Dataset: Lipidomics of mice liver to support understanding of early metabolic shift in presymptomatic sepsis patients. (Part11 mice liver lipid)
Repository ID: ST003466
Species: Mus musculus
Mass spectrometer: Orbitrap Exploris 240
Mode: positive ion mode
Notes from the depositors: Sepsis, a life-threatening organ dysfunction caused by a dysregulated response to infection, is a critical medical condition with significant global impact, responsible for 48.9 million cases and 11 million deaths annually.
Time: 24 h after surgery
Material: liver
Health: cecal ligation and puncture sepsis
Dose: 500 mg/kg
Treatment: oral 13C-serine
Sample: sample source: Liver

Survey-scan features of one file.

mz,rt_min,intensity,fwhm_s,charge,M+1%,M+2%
714.527,13.18,6.2e5,13,-,-,-
783.701,13.18,6.1e5,6,-,-,-
760.226,13.18,6.0e5,8,-,-,-
835.607,13.18,5.7e5,3,-,-,-
526.431,13.18,5.3e5,15,-,-,-
720.871,13.18,5.2e5,10,3,136,-
808.968,13.18,4.8e5,12,-,-,-
716.525,13.18,4.6e5,8,-,-,-
798.922,13.18,4.5e5,5,-,-,-
734.296,13.18,4.4e5,6,-,-,-
1039.269,13.18,4.3e5,4,-,-,-
227.451,13.18,3.7e5,3,-,-,-
770.232,13.18,3.1e5,4,3,207,-
746.047,13.18,3.0e5,5,-,-,-
338.342,13.18,2.9e5,10,-,-,-
424.363,13.18,2.5e5,13,-,-,-
1113.333,13.19,1.0e6,5,-,-,-
818.099,13.19,9.5e5,3,-,-,-
748.551,13.19,8.9e5,12,-,-,-
772.566,13.19,8.5e5,4,-,-,-
782.572,13.19,8.4e5,5,-,-,-
783.449,13.19,8.2e5,5,-,-,-
783.577,13.19,7.4e5,12,-,-,-
801.837,13.19,7.1e5,5,-,-,-
857.632,13.19,7.0e5,4,-,-,-
752.557,13.19,6.1e5,14,2,89,-
785.326,13.19,6.0e5,8,-,-,-
849.621,13.19,6.0e5,6,-,-,-
846.632,13.19,5.6e5,6,-,-,-
892.661,13.19,5.6e5,14,-,-,-
750.219,13.19,5.4e5,10,3,125,-
797.836,13.19,5.3e5,11,-,-,-
765.186,13.19,5.3e5,8,-,-,-
774.900,13.19,5.2e5,4,-,-,-
718.533,13.19,5.2e5,8,1,73,87
875.648,13.19,5.1e5,15,-,-,-
772.442,13.19,4.9e5,5,-,-,-
794.457,13.19,4.9e5,6,-,-,-
790.957,13.19,4.8e5,8,-,-,-
756.182,13.19,4.4e5,9,-,-,-
778.913,13.19,4.2e5,16,-,-,-
512.416,13.19,3.8e5,9,-,-,-
778.618,13.19,3.8e5,3,-,-,-
934.681,13.19,3.8e5,8,-,-,-
789.412,13.19,3.7e5,4,-,-,-
789.331,13.19,3.6e5,4,-,-,-
757.807,13.19,3.6e5,5,-,-,-
570.458,13.19,3.5e5,20,-,-,-
836.955,13.19,3.1e5,5,-,-,-
817.274,13.19,2.7e5,6,-,-,-
803.590,13.20,1.1e6,10,-,-,-
832.610,13.20,9.4e5,10,-,-,-
762.559,13.20,9.2e5,4,2,48,-
781.577,13.20,8.0e5,14,-,-,-
790.704,13.20,7.9e5,11,-,-,-
808.844,13.20,7.4e5,10,-,-,-
541.462,13.20,7.3e5,3,-,-,-
840.650,13.20,7.1e5,8,-,-,-
765.567,13.20,7.1e5,7,-,-,-
811.097,13.20,7.0e5,6,2,147,-
728.536,13.20,6.7e5,3,-,-,-
784.576,13.20,6.6e5,6,2,119,-
809.594,13.20,6.4e5,10,-,-,-
600.535,13.20,6.4e5,4,-,-,-
747.222,13.20,6.4e5,7,-,-,-
805.466,13.20,6.3e5,7,-,-,-
1014.260,13.20,6.1e5,5,-,-,-
733.540,13.20,6.0e5,5,3,128,-
764.896,13.20,5.9e5,12,-,-,-
741.549,13.20,5.6e5,5,-,-,-
789.245,13.20,5.4e5,5,3,89,-
731.536,13.20,5.3e5,5,-,-,-
1094.237,13.20,4.8e5,3,-,-,-
701.526,13.20,4.7e5,10,-,-,-
966.218,13.20,3.8e5,4,-,-,-
881.058,13.20,3.6e5,5,-,-,-
662.497,13.20,3.6e5,8,3,91,-
840.758,13.20,3.0e5,6,-,-,-
737.257,13.20,2.8e5,6,-,-,-
869.448,13.20,2.7e5,5,-,-,-
834.824,13.20,2.5e5,5,-,-,-
871.635,13.20,2.3e5,6,-,-,-
1041.301,13.21,1.1e6,4,1,93,-
817.977,13.21,9.8e5,3,-,-,-
1040.299,13.21,9.4e5,3,-,-,-
563.444,13.21,8.5e5,5,-,-,-
523.451,13.21,8.5e5,5,1,47,-
779.574,13.21,8.4e5,6,2,58,-
816.097,13.21,7.5e5,5,-,-,-
1260.031,13.21,7.4e5,3,1,111,-
785.202,13.21,6.6e5,8,-,-,-
760.060,13.21,6.2e5,9,-,-,-
727.541,13.21,6.2e5,12,-,-,-
740.549,13.21,6.0e5,12,-,-,-
735.875,13.21,5.1e5,10,-,-,-
1082.302,13.21,5.1e5,8,-,-,-
737.215,13.21,5.0e5,7,-,-,-
820.602,13.21,4.9e5,7,-,-,-
1012.266,13.21,4.7e5,3,1,91,-
619.530,13.21,4.1e5,3,-,-,-
